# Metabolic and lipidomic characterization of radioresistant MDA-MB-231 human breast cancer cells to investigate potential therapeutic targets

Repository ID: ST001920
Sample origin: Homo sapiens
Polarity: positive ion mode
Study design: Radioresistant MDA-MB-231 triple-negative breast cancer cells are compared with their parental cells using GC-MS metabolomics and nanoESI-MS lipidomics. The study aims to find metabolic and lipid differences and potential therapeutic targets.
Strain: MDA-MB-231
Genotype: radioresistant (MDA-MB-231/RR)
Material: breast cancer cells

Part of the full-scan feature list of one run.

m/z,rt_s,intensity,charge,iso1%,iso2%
565.2,37,2.2e4,-,-,-
1036.1,37,3.6e4,-,-,-
810.6,37,2.9e4,-,-,-
702.9,37,2.0e4,-,-,-
615.3,37,2.0e4,-,-,-
719.4,37,1.9e4,-,-,-
577.7,38,3.0e4,-,-,-
615.0,38,2.6e4,-,-,-
1035.5,38,2.6e4,-,-,-
612.9,38,3.6e4,-,-,-
985.3,38,2.4e4,-,-,-
1071.6,38,2.3e4,-,-,-
848.3,38,2.3e4,-,-,-
671.9,38,2.1e4,-,-,-
640.4,38,2.0e4,-,-,-
706.2,38,1.9e4,-,-,-
782.5,38,3.2e4,-,-,-
1036.6,38,2.9e4,-,-,-
627.2,38,2.6e4,-,-,-
768.5,38,2.4e4,1,70,-
641.8,38,2.3e4,-,-,-
970.4,38,2.0e4,-,-,-
594.0,38,3.1e4,-,-,-
623.7,38,2.7e4,-,-,-
595.5,38,2.4e4,-,-,-
821.2,38,2.3e4,-,-,-
582.9,38,2.1e4,-,-,-
623.2,38,2.1e4,-,-,-
687.7,38,2.0e4,-,-,-
1037.1,38,1.9e4,-,-,-
804.7,38,3.6e4,-,-,-
778.3,38,2.0e4,1,59,-
774.8,38,3.8e4,-,-,-
816.9,38,3.2e4,-,-,-
759.5,38,2.4e4,-,-,-
783.5,38,2.3e4,-,-,-
795.9,38,2.1e4,-,-,-
759.7,38,3.6e4,-,-,-
608.1,38,3.0e4,-,-,-
734.6,38,2.8e4,-,-,-
623.7,38,2.0e4,-,-,-
706.5,38,2.0e4,-,-,-
612.1,38,3.0e4,-,-,-
703.6,38,2.6e4,-,-,-
628.9,38,2.0e4,-,-,-
811.7,39,2.5e4,-,-,-
822.8,39,2.5e4,-,-,-
1035.0,39,2.4e4,-,-,-
562.8,39,2.3e4,-,-,-
1034.2,39,2.0e4,-,-,-
762.0,39,3.8e4,-,-,-
576.9,39,3.5e4,-,-,-
814.8,39,3.5e4,-,-,-
508.6,39,2.6e4,-,-,-
532.4,39,2.4e4,-,-,-
685.5,39,2.4e4,-,-,-
805.8,39,2.0e4,-,-,-
806.7,39,1.9e4,-,-,-
576.0,39,2.6e4,-,-,-
733.5,39,2.5e4,-,-,-
533.2,39,2.5e4,-,-,-
615.1,39,2.5e4,-,-,-
606.6,39,2.1e4,-,-,-
775.6,39,2.0e4,1,76,-
813.2,39,1.9e4,-,-,-
610.2,39,3.4e4,-,-,-
607.2,39,2.3e4,-,-,-
1040.3,39,2.2e4,-,-,-
1015.3,39,2.1e4,1,67,-
639.4,39,2.0e4,-,-,-
747.7,39,1.9e4,-,-,-
780.6,39,1.9e4,-,-,-
608.5,39,3.6e4,-,-,-
896.6,39,3.1e4,-,-,-
835.1,39,2.7e4,1,71,-
793.4,39,2.1e4,-,-,-
984.8,39,2.0e4,-,-,-
826.8,39,2.2e4,-,-,-
810.5,39,2.2e4,-,-,-
611.9,39,2.9e4,-,-,-
703.5,39,2.7e4,-,-,-
721.3,39,2.5e4,-,-,-
1027.0,39,2.2e4,-,-,-
1043.9,39,2.0e4,-,-,-
725.4,39,2.0e4,-,-,-
1055.5,39,1.9e4,-,-,-
746.5,39,3.3e4,-,-,-
762.7,39,2.5e4,-,-,-
624.6,39,2.3e4,-,-,-
614.1,39,2.1e4,-,-,-
533.0,39,2.1e4,-,-,-
504.6,39,1.9e4,-,-,-
829.8,39,1.9e4,-,-,-
595.2,40,3.4e4,-,-,-
625.0,40,3.2e4,-,-,-
576.4,40,3.0e4,-,-,-
629.1,40,2.0e4,-,-,-
485.3,40,2.0e4,-,-,-
734.7,40,3.1e4,-,-,-
613.1,40,2.8e4,-,-,-
